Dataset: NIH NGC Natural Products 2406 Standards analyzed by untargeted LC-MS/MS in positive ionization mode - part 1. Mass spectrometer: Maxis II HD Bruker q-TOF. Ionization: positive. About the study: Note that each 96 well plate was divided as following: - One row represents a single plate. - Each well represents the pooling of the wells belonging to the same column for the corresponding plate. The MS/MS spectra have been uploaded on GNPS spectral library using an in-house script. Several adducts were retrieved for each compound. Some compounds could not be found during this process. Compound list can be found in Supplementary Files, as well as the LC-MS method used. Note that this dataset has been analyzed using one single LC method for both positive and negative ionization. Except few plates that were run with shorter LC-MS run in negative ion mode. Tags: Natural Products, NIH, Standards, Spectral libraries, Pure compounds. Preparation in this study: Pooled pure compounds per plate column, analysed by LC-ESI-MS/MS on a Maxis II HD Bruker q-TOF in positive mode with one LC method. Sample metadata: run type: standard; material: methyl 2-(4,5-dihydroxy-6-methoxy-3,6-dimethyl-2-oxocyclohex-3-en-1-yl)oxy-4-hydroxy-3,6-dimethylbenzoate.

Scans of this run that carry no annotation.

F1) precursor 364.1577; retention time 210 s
364.1540 : 100.0, 334.1060 : 58.7, 280.0608 : 31.2, 292.0608 : 20.5, 306.0770 : 14.2,
318.0752 : 11.2, 335.1100 : 11.1, 318.1129 : 10.6, 316.0942 : 9.8, 319.0830 : 8.8,
291.0482 : 7.8, 264.0652 : 5.3, 304.0595 : 5.1, 281.0674 : 4.2

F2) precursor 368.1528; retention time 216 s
312.0847 : 100.0, 368.1477 : 32.6, 313.0877 : 16.2, 269.0633 : 15.2, 268.0673 : 13.9,
336.0901 : 12.6, 252.0635 : 9.7, 226.0462 : 9.7, 310.0685 : 9.2, 254.0333 : 9.0,
196.0828 : 7.6, 241.0758 : 7.3, 180.0805 : 6.8, 282.0397 : 6.6

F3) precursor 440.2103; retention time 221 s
384.1424 : 100.0, 280.0587 : 17.3, 294.0747 : 14.9, 385.1469 : 14.3, 440.2056 : 11.0,
310.1060 : 9.3, 295.0847 : 5.1, 281.0635 : 4.6, 322.1069 : 4.3, 298.0715 : 3.1,
282.0756 : 3.0, 312.0829 : 2.5, 268.0612 : 2.5, 269.0661 : 2.3

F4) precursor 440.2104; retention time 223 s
384.1431 : 100.0, 385.1479 : 15.5, 280.0597 : 13.7, 294.0753 : 11.7, 310.1052 : 9.9,
440.2071 : 8.8, 312.0892 : 4.5, 281.0679 : 3.5, 298.0752 : 3.4, 352.1153 : 3.4,
295.0760 : 3.2, 279.0538 : 3.2, 326.1012 : 3.1

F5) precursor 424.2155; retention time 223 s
406.2009 : 100.0, 407.2083 : 28.9, 352.1528 : 14.6, 366.1700 : 13.9, 376.1545 : 13.9,
318.1137 : 11.3, 350.1342 : 10.1, 282.0723 : 9.2, 306.1101 : 7.7, 308.0905 : 6.6,
322.1106 : 6.1, 292.0923 : 5.8, 336.1166 : 5.7, 268.0635 : 5.4

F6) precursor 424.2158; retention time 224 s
406.2007 : 100.0, 366.1669 : 52.1, 350.1386 : 28.9, 407.2032 : 26.6, 376.1519 : 19.5,
310.1092 : 17.4, 322.1052 : 17.0, 348.1182 : 13.5, 292.0982 : 13.2, 308.0916 : 12.9,
320.0893 : 12.7, 282.0771 : 12.0, 278.0713 : 11.1, 304.0985 : 9.4

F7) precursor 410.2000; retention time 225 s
354.1346 : 100.0, 282.0767 : 38.1, 355.1371 : 14.9, 252.0606 : 7.6, 254.0825 : 7.6,
228.0636 : 7.0, 276.1088 : 6.8, 336.1172 : 6.7, 283.0797 : 6.5, 296.0956 : 6.1,
282.0425 : 5.6, 293.1044 : 5.3, 200.0682 : 5.2, 304.0916 : 4.9

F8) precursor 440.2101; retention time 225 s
384.1434 : 100.0, 312.0840 : 29.1, 298.0697 : 28.5, 385.1478 : 16.1, 294.0739 : 11.2,
406.2024 : 8.8, 297.0586 : 7.6, 282.0755 : 7.1, 440.2047 : 6.9, 280.0608 : 6.7,
268.0607 : 6.7, 326.1084 : 5.8, 270.0772 : 5.7, 313.0901 : 5.7

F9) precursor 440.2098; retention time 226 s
384.1439 : 100.0, 298.0714 : 47.8, 312.0849 : 36.5, 294.0754 : 19.5, 282.0784 : 12.5,
385.1475 : 12.5, 406.1991 : 11.8, 295.0505 : 9.7, 280.0587 : 9.4, 268.0585 : 8.0,
297.0614 : 7.5, 440.2053 : 7.5, 296.0873 : 6.5, 353.1229 : 6.3

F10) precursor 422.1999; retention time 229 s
364.1541 : 100.0, 334.1076 : 46.3, 292.0620 : 22.6, 280.0583 : 21.6, 406.2013 : 21.0,
376.1514 : 19.8, 365.1578 : 18.1, 306.0771 : 15.5, 318.0707 : 13.6, 294.0738 : 13.4,
318.1118 : 13.4, 335.1092 : 11.2, 304.0952 : 10.2, 308.0913 : 9.1

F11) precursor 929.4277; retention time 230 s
476.2026 : 100.0, 386.1371 : 67.4, 444.1776 : 48.2, 477.2110 : 27.0, 387.1421 : 15.9,
445.1819 : 11.5, 404.1466 : 2.7, 478.2091 : 2.6, 371.1145 : 2.5, 388.1457 : 2.4

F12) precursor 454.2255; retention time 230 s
364.1531 : 100.0, 334.1048 : 53.1, 365.1560 : 29.7, 280.0573 : 23.1, 306.0773 : 12.7,
318.1118 : 10.2, 292.0632 : 8.7, 335.1087 : 8.2, 281.0654 : 8.1, 316.0917 : 7.4,
294.0755 : 6.5, 282.0697 : 4.1, 307.0808 : 3.9, 291.0562 : 3.5

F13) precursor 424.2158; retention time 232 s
368.1479 : 100.0, 282.0755 : 36.4, 369.1524 : 19.5, 350.1382 : 16.3, 297.0980 : 13.6,
292.0961 : 12.6, 406.2002 : 9.8, 336.1234 : 8.1, 228.0638 : 7.6, 348.1242 : 7.2,
294.0722 : 7.1, 283.0792 : 6.6, 284.0931 : 6.2, 318.1152 : 6.0

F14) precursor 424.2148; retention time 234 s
368.1482 : 100.0, 282.0765 : 63.2, 336.1244 : 21.3, 350.1365 : 20.5, 165.0179 : 18.4,
369.1552 : 17.2, 292.0936 : 14.0, 296.0874 : 13.3, 254.0814 : 13.2, 283.0789 : 11.0,
294.0782 : 10.6, 297.1008 : 10.1, 276.0667 : 10.1, 308.0914 : 9.6

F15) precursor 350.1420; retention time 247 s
294.0755 : 100.0, 279.0508 : 46.7, 278.0453 : 21.6, 264.0641 : 20.7, 295.0778 : 12.9,
208.0764 : 11.0, 251.0492 : 9.6, 236.0743 : 9.1, 265.0729 : 7.7, 209.0470 : 7.7,
280.0590 : 7.1, 209.0865 : 6.2, 294.0340 : 4.7, 180.0771 : 4.1

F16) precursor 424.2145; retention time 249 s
282.0762 : 100.0, 368.1479 : 96.6, 297.1000 : 25.7, 254.0804 : 20.6, 369.1505 : 19.1,
280.0602 : 18.9, 283.0789 : 14.6, 424.2091 : 13.7, 228.0644 : 11.4, 296.0938 : 9.2,
294.0789 : 8.3, 295.0805 : 6.5, 268.0559 : 6.4, 336.1148 : 5.0

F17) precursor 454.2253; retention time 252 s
398.1617 : 100.0, 312.0870 : 69.7, 296.0897 : 34.8, 399.1635 : 23.2, 282.0718 : 16.7,
297.0766 : 15.5, 313.0868 : 11.6, 280.0576 : 9.5, 281.0558 : 8.1, 294.0718 : 6.9,
292.0983 : 6.1, 306.0789 : 5.8, 105.0313 : 5.4, 252.0650 : 5.0

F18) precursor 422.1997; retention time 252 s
366.1339 : 100.0, 320.0933 : 32.1, 336.0882 : 22.9, 335.1110 : 20.6, 367.1385 : 12.1,
334.1073 : 9.7, 422.2014 : 8.4, 337.1169 : 7.0, 321.0623 : 3.9, 351.1080 : 3.5,
367.0627 : 3.5, 366.7443 : 3.2, 365.7855 : 2.5, 281.0579 : 2.3

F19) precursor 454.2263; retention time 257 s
398.1591 : 100.0, 312.0866 : 71.7, 296.0909 : 49.6, 294.0748 : 19.9, 399.1632 : 19.0,
454.2203 : 12.0, 281.0666 : 11.9, 313.0885 : 10.7, 268.0966 : 9.2, 280.0618 : 8.9,
295.0823 : 8.1, 279.0512 : 8.0, 282.0762 : 7.9, 297.0916 : 7.8

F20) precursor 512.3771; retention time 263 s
512.3722 : 100.0, 83.0492 : 15.6, 453.3408 : 11.2, 435.3304 : 8.3, 123.0817 : 5.0,
436.3253 : 3.5, 185.1331 : 3.2, 213.1664 : 3.0, 133.1012 : 2.9, 121.1023 : 2.5,
145.1010 : 2.4, 337.2387 : 2.4, 107.0840 : 2.3, 135.1194 : 2.1

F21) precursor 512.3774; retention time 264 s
512.3739 : 100.0, 453.3375 : 14.6, 435.3268 : 11.4, 123.0795 : 7.3, 83.0490 : 5.0,
159.1169 : 4.7, 185.1318 : 4.1, 271.2040 : 3.6, 454.3398 : 2.9, 171.1192 : 2.7,
121.0997 : 2.7, 135.1156 : 2.5, 161.1314 : 2.4, 213.1671 : 2.4

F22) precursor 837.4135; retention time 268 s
430.1981 : 100.0, 431.2002 : 19.2, 374.1337 : 10.3, 375.1355 : 3.2

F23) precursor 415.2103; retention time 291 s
387.1742 : 100.0, 387.6740 : 61.4, 342.1428 : 16.8, 388.1732 : 14.3, 350.1404 : 9.4,
353.1455 : 8.5, 284.0871 : 7.7, 282.0731 : 7.4, 306.0836 : 7.3, 298.0757 : 7.2,
308.0862 : 7.2, 388.1323 : 6.3, 283.0797 : 6.0, 312.0896 : 5.7
